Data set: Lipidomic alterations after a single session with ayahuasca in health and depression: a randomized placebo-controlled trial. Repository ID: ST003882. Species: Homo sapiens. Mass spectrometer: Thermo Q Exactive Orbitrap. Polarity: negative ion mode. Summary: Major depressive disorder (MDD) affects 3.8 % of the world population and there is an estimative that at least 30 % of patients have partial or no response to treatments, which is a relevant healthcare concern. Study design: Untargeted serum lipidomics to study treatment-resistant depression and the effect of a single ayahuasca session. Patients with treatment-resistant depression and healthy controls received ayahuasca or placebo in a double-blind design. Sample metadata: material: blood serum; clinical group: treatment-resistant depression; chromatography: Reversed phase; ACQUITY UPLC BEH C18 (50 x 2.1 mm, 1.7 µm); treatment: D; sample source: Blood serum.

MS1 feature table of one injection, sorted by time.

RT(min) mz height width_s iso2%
1.91 362.981 2.4e5 5 -
1.91 455.013 2.4e5 4 -
1.91 500.970 2.3e5 4 -
1.91 194.940 2.1e5 8 -
1.91 181.009 2.1e5 6 -
1.91 282.948 2.1e5 7 -
1.91 280.979 2.0e5 4 -
1.91 485.003 1.9e5 4 -
1.91 427.018 1.7e5 4 -
1.91 537.017 1.6e5 4 -
1.91 582.919 1.5e5 4 -
1.91 604.956 1.4e5 4 -
1.91 364.951 1.1e5 7 -
1.91 444.985 1.0e5 4 -
1.91 664.921 9.5e4 3 -
1.91 327.000 9.3e4 10 -
1.91 578.838 8.2e4 3 -
1.91 560.937 8.2e4 5 -
1.91 638.859 8.1e4 4 -
1.91 176.984 8.1e4 9 -
1.91 198.976 8.0e4 11 -
1.91 660.841 8.0e4 7 -
1.92 522.952 2.4e5 5 -
1.92 496.890 2.3e5 8 -
1.92 463.012 2.3e5 6 -
1.92 578.893 1.5e5 6 -
1.92 371.170 9.3e4 6 -
1.92 197.118 8.6e4 29 -
1.92 518.872 8.1e4 4 -
1.92 131.061 8.1e4 73 -
1.92 416.884 7.9e4 19 -
1.92 545.015 7.8e4 5 -
1.92 410.987 7.8e4 4 -
1.93 301.217 2.9e5 4 -
1.93 197.963 2.7e5 10 -
1.93 127.996 1.8e5 7 -
1.93 474.908 1.0e5 19 -
1.93 174.002 9.5e4 6 -
1.93 337.964 9.0e4 8 -
1.93 616.823 7.9e4 13 -
1.93 111.020 7.9e4 108 -
1.94 141.062 3.8e5 7 -
1.94 146.960 1.5e5 25 -
1.94 300.010 7.2e4 23 -
1.96 230.028 1.7e5 10 -
1.96 279.918 6.8e4 4 -
1.97 125.900 1.1e5 11 -
1.98 146.972 1.3e5 10 -
1.98 231.175 8.8e4 10 -
1.98 259.119 7.0e4 129 -
2.02 125.900 9.4e4 13 -
2.03 142.012 8.8e4 135 -
2.04 534.820 1.2e5 65 -
2.06 247.170 1.2e5 5 -
2.07 435.861 1.4e5 68 -
2.11 470.828 1.0e5 10 -
2.11 225.113 6.8e4 55 -
2.12 239.096 7.0e4 22 -
2.13 357.975 6.7e4 22 -
2.15 470.279 7.5e4 13 -
2.18 329.161 7.4e4 99 -
2.19 141.061 1.3e5 11 -
2.19 172.950 7.7e4 8 -
2.19 456.843 6.9e4 27 -
2.20 309.205 1.1e5 7 -
2.22 396.146 7.5e4 15 -
2.23 141.012 2.8e5 22 -
2.24 274.972 3.4e5 84 -
2.24 136.936 8.3e4 42 -
2.25 146.972 1.1e5 17 -
2.25 172.965 6.7e4 8 -
2.27 140.973 1.6e5 19 -
2.27 125.900 9.9e4 13 -
2.27 409.236 7.3e4 8 -
2.27 183.033 6.9e4 50 -
2.27 131.035 6.9e4 71 -
2.28 141.063 1.3e5 10 -
2.28 212.928 8.2e4 41 -
2.28 197.020 7.0e4 17 -
2.29 408.879 8.7e4 18 -
2.30 330.902 1.4e5 9 -
2.31 270.935 1.2e5 10 -
2.33 430.861 8.6e4 30 -
2.38 129.019 9.8e4 71 -
2.38 172.965 8.5e4 6 -
2.40 146.972 1.1e5 11 -
2.40 350.850 7.6e4 31 -
2.40 123.056 6.7e4 61 -
2.41 307.122 1.1e5 5 -
2.43 165.041 7.5e4 99 -
2.44 352.857 7.8e4 69 -
2.44 117.019 7.6e4 63 -
2.45 141.012 2.6e5 17 -
2.45 172.950 8.0e4 34 -
2.45 183.005 7.0e4 70 -
2.47 125.900 7.8e4 9 -
2.49 335.220 2.6e5 7 -
2.49 349.205 2.2e5 6 -
2.50 139.023 6.9e4 24 -
2.51 293.946 9.2e4 48 -
2.55 352.949 1.1e5 81 -
2.55 331.176 6.8e4 25 -
2.55 258.916 6.7e4 17 -
2.56 125.900 9.5e4 12 -
2.56 345.155 6.9e4 56 -
2.59 392.906 3.5e5 163 -
2.59 412.824 6.7e4 36 -
2.61 367.886 6.7e4 9 -
2.64 141.011 2.7e5 24 -
2.64 141.092 8.6e4 103 -
2.64 146.918 7.0e4 53 -
2.65 146.972 1.0e5 13 -
2.66 279.918 1.8e5 4 -
2.66 300.912 8.2e4 86 -
2.66 255.124 7.7e4 17 -
2.67 385.236 1.5e5 5 -
2.67 141.061 1.4e5 16 -
2.67 167.071 6.6e4 64 -
2.68 550.769 6.8e4 43 -
2.70 290.883 7.6e4 60 -
2.72 672.764 6.8e4 6 -
2.73 146.961 1.3e5 11 -
2.75 372.865 1.6e5 79 -
2.76 205.160 3.6e5 5 -
2.76 467.312 1.4e5 10 -
2.77 173.045 7.3e4 75 -
2.78 494.828 1.1e5 73 -
2.81 448.846 1.1e5 128 -
2.81 125.900 1.1e5 13 -
2.81 279.918 7.7e4 4 -
2.83 141.063 1.2e5 18 -
2.83 339.290 8.4e4 43 -
2.85 512.838 1.4e5 75 -
2.85 146.972 1.1e5 16 -
2.87 467.286 8.5e4 71 -
2.88 141.012 2.6e5 20 -
2.88 654.808 9.9e4 56 -
2.91 572.806 1.5e5 69 -
2.91 508.813 1.2e5 37 -
2.91 271.119 8.2e4 106 -
2.91 310.956 7.2e4 74 -
2.92 334.993 7.9e4 84 -
2.93 293.891 3.3e5 83 -
2.93 141.012 2.6e5 11 -
2.96 311.902 3.8e5 154 -
2.96 412.905 6.6e4 4 -
2.96 357.192 6.6e4 47 -
2.97 371.868 2.1e5 139 -
2.97 146.961 8.5e4 8 -
2.98 430.836 1.7e5 87 -
2.98 146.972 1.3e5 12 -
2.98 453.198 9.7e4 6 -
2.98 294.943 7.2e4 76 -
2.98 212.928 6.9e4 14 -
2.99 242.221 1.8e5 30 -
2.99 140.972 1.5e5 18 -
3.01 312.899 3.0e5 85 -
3.01 234.929 1.2e5 79 -
3.01 452.873 9.4e4 59 -
3.02 443.240 6.6e4 7 -
3.03 393.904 1.8e5 124 -
3.03 274.879 8.1e4 35 -
3.03 172.950 7.1e4 16 -
3.04 315.927 4.0e5 173 -
3.04 141.012 2.6e5 18 -
3.04 524.278 1.6e5 5 -
3.04 436.858 9.4e4 43 -
3.04 257.103 8.6e4 117 -
3.04 489.248 8.3e4 27 -
3.04 258.916 7.6e4 21 -
3.04 313.165 7.1e4 70 -
3.07 256.919 1.7e5 42 -
3.07 376.944 8.0e4 76 -
3.07 358.952 6.7e4 5 -
3.08 357.975 6.9e4 35 -
3.08 253.144 6.8e4 73 -
3.10 334.897 2.9e5 141 -
3.10 431.228 7.4e4 42 -
3.12 140.973 1.1e5 10 -
3.12 231.087 6.9e4 18 -
3.13 146.960 1.4e5 58 -
3.13 125.900 1.1e5 9 -
3.13 142.910 9.7e4 76 -
3.14 294.888 2.7e5 101 -
3.14 339.140 8.2e4 5 -
3.14 165.019 7.4e4 79 -
3.15 329.249 3.8e5 9 -
3.15 337.143 2.1e5 5 -
3.15 347.171 2.0e5 7 -
3.15 255.124 7.9e4 29 -
3.15 146.918 7.3e4 28 -
3.18 139.023 7.0e4 17 -
3.20 141.011 2.5e5 30 -
3.20 348.275 1.6e5 22 -
3.20 251.148 8.2e4 13 -
3.22 141.012 2.3e5 29 -
3.22 217.087 1.4e5 4 -
3.22 237.950 1.3e5 103 -
3.23 270.899 1.4e5 113 -
3.23 248.080 1.0e5 8 -
3.23 286.951 8.4e4 48 -
3.23 111.020 7.5e4 7 -
3.24 538.998 2.1e5 29 -
3.24 412.895 1.8e5 48 -
3.24 146.961 1.2e5 6 -
3.24 403.197 7.2e4 4 -
3.24 214.189 6.6e4 6 -
3.25 217.090 1.4e5 7 -
3.25 500.278 1.3e5 7 -
3.25 272.923 7.3e4 20 -
3.25 415.234 7.2e4 27 -
3.25 169.017 6.7e4 26 -
3.26 390.914 1.9e5 79 -
3.26 127.076 6.7e4 17 -
3.28 451.875 1.2e5 59 -
3.28 216.986 1.0e5 47 -
3.29 412.950 1.2e5 16 -
3.29 543.284 8.5e4 94 -
3.29 229.144 7.1e4 4 -
3.29 173.045 6.9e4 5 -
3.29 343.176 6.8e4 9 -
3.30 217.087 1.9e5 3 -
3.30 426.853 6.7e4 24 -
3.31 194.956 2.3e5 36 -
3.31 274.962 9.1e4 14 -
3.31 235.921 8.4e4 52 -
3.33 289.909 1.7e5 106 -
3.34 314.980 1.9e5 43 -
3.34 428.915 1.3e5 23 -
3.34 490.873 1.1e5 36 -
3.34 125.900 9.8e4 11 -
3.34 471.883 7.3e4 12 -
3.35 472.917 1.2e5 24 -
3.35 194.928 1.1e5 41 -
3.35 444.864 9.4e4 76 -
3.35 269.901 6.9e4 13 -
3.35 375.166 6.6e4 29 -
3.36 295.920 2.3e5 136 -
3.36 330.947 1.7e5 28 -
3.36 547.863 1.0e5 39 -
3.36 178.978 9.7e4 15 -
3.38 217.017 1.9e5 52 -
3.38 201.035 1.5e5 8 -
3.38 203.983 1.4e5 24 -
3.38 157.036 1.4e5 21 -
3.38 188.005 7.6e4 4 -
3.38 184.010 7.3e4 20 -
3.38 224.023 7.2e4 8 -
3.39 441.018 3.0e5 24 -
3.39 174.992 2.8e5 45 -
3.39 360.977 2.8e5 35 -
3.39 330.893 2.5e5 51 -
3.39 217.089 2.1e5 6 -
3.39 392.893 1.2e5 22 -
3.39 222.976 1.2e5 18 -
3.39 315.916 9.1e4 15 -
3.39 194.982 8.0e4 26 -
3.39 285.033 7.6e4 12 -
3.39 470.885 7.4e4 81 -
3.39 334.970 7.2e4 10 -
3.39 353.929 6.7e4 25 -
3.40 343.037 3.6e5 12 -
3.40 379.004 2.9e5 18 -
3.40 476.985 2.7e5 17 -
3.40 344.999 2.6e5 20 -
3.40 532.981 2.1e5 26 -
3.40 176.981 1.6e5 25 -
3.40 302.999 1.5e5 26 -
3.40 345.034 1.1e5 15 -
3.40 171.066 8.8e4 100 -
3.40 178.951 7.7e4 5 -
3.41 523.021 1.2e5 18 -
3.41 159.015 1.1e5 15 -
3.41 217.020 9.7e4 25 -
3.41 220.011 8.6e4 22 -
3.41 501.027 8.4e4 7 -
3.43 218.999 4.3e5 65 -
3.43 217.012 3.3e5 50 -
3.43 314.916 2.8e5 20 -
3.43 224.993 1.5e5 29 -
3.43 347.878 1.1e5 113 -
3.43 309.032 9.1e4 10 -
3.43 414.872 8.5e4 81 -
3.43 300.081 7.9e4 4 -
3.43 412.937 7.3e4 16 -
3.43 315.935 6.8e4 8 -
3.44 256.946 4.2e5 24 -
3.44 284.030 3.5e5 21 -
3.44 318.995 3.3e5 24 -
3.44 285.026 3.2e5 26 -
3.44 216.916 1.9e5 8 -
3.44 188.010 1.3e5 20 -
3.44 442.020 9.6e4 14 -
3.44 395.983 9.6e4 15 -
3.44 149.009 7.4e4 30 -
3.44 351.221 7.4e4 10 -
3.44 155.108 7.3e4 135 -
3.45 255.949 4.0e5 24 -
3.45 361.011 2.9e5 18 -
3.45 517.004 2.1e5 16 -
3.45 614.984 1.8e5 26 -
3.45 344.038 1.4e5 8 -
3.45 568.948 1.1e5 16 -
3.45 117.056 7.1e4 35 -
3.45 418.913 7.0e4 10 -
3.46 287.911 3.8e5 162 -
3.46 400.998 2.7e5 23 -
3.46 365.031 2.4e5 23 -
3.46 336.952 1.9e5 21 -
3.46 216.989 1.9e5 40 -
3.46 201.035 1.7e5 10 -
3.46 201.018 1.5e5 7 -
3.46 442.980 1.3e5 28 -
3.46 301.011 1.2e5 40 -
3.46 211.931 1.0e5 45 -
3.46 357.192 9.3e4 32 -
3.46 248.080 8.7e4 18 -
3.46 510.918 8.4e4 16 -
3.46 238.996 8.1e4 33 -
3.46 112.002 8.1e4 67 -
3.46 425.040 7.2e4 7 -
3.46 189.979 7.2e4 21 -
3.47 268.901 2.8e5 157 -
3.47 378.985 1.6e5 21 -
3.47 433.955 1.5e5 99 -
3.47 336.894 1.4e5 57 -
3.47 599.007 1.1e5 18 -
3.47 476.278 8.4e4 5 -
3.47 206.981 7.1e4 18 -
3.47 127.897 7.0e4 30 -
3.48 394.981 3.8e5 18 -
3.48 468.837 9.3e4 49 -
3.48 279.039 7.3e4 21 -
3.50 365.889 1.5e5 94 -
3.50 457.998 1.5e5 21 -
3.50 550.840 9.3e4 57 -
3.50 245.103 7.9e4 21 -
3.50 229.144 7.8e4 10 -
3.50 543.284 7.5e4 20 -
3.50 212.928 6.9e4 17 -
3.51 125.900 1.4e5 15 -
3.51 367.886 9.5e4 40 -
3.51 271.926 7.4e4 20 -
3.51 141.008 7.3e4 4 -
3.52 264.946 2.0e5 55 -
3.52 216.919 1.9e5 19 -
3.52 190.895 1.5e5 174 -
3.52 452.294 7.5e4 12 -
3.52 200.950 6.6e4 15 -
3.54 269.013 2.0e5 21 -
3.54 189.007 1.5e5 18 -
3.54 424.856 1.2e5 99 -
3.54 401.218 8.1e4 31 -
3.54 361.259 7.7e4 4 -
3.54 387.202 7.4e4 10 -
3.55 146.972 1.1e5 3 -
3.55 290.906 1.1e5 21 -
3.55 547.863 1.0e5 47 -
3.55 301.078 7.0e4 40 -
3.56 209.934 2.5e5 170 -
3.56 396.982 1.4e5 37 -
3.56 219.999 1.2e5 38 -
3.56 329.161 7.2e4 23 -
3.56 229.045 7.2e4 39 -
3.57 408.870 1.6e5 43 -
3.57 364.928 1.2e5 68 -
3.58 381.033 8.1e4 10 -
3.58 188.972 7.6e4 38 -
3.60 125.900 1.5e5 8 -
3.60 149.061 8.8e4 68 -
3.61 216.915 1.3e5 10 -
3.61 175.097 8.6e4 21 -
3.61 201.018 8.0e4 5 -
3.61 146.959 7.8e4 5 -
3.61 418.955 7.0e4 27 -
3.62 188.898 2.0e5 142 -
3.62 217.087 1.7e5 21 -
3.62 184.098 7.8e4 10 -
3.62 194.940 7.2e4 15 -
3.63 136.863 9.2e4 11 -
3.63 258.916 7.5e4 15 -
3.63 123.056 7.3e4 14 -
3.63 197.020 6.6e4 11 -
3.64 358.951 1.0e5 18 -
3.66 305.249 4.0e5 7 -
3.66 146.960 1.4e5 16 -
3.66 363.203 8.7e4 7 -
3.68 203.991 1.6e5 60 -
3.68 221.800 9.1e4 38 -
3.68 494.828 7.3e4 26 -
3.68 357.192 7.2e4 51 -
3.69 217.020 8.0e4 17 -
3.69 327.181 7.4e4 34 -
3.69 410.162 7.3e4 9 -
3.71 141.011 2.4e5 19 -
3.71 125.900 1.2e5 6 -
3.72 469.885 2.7e5 119 -
3.72 293.945 8.4e4 53 -
3.72 157.050 7.8e4 26 -
3.74 141.062 1.2e5 39 -
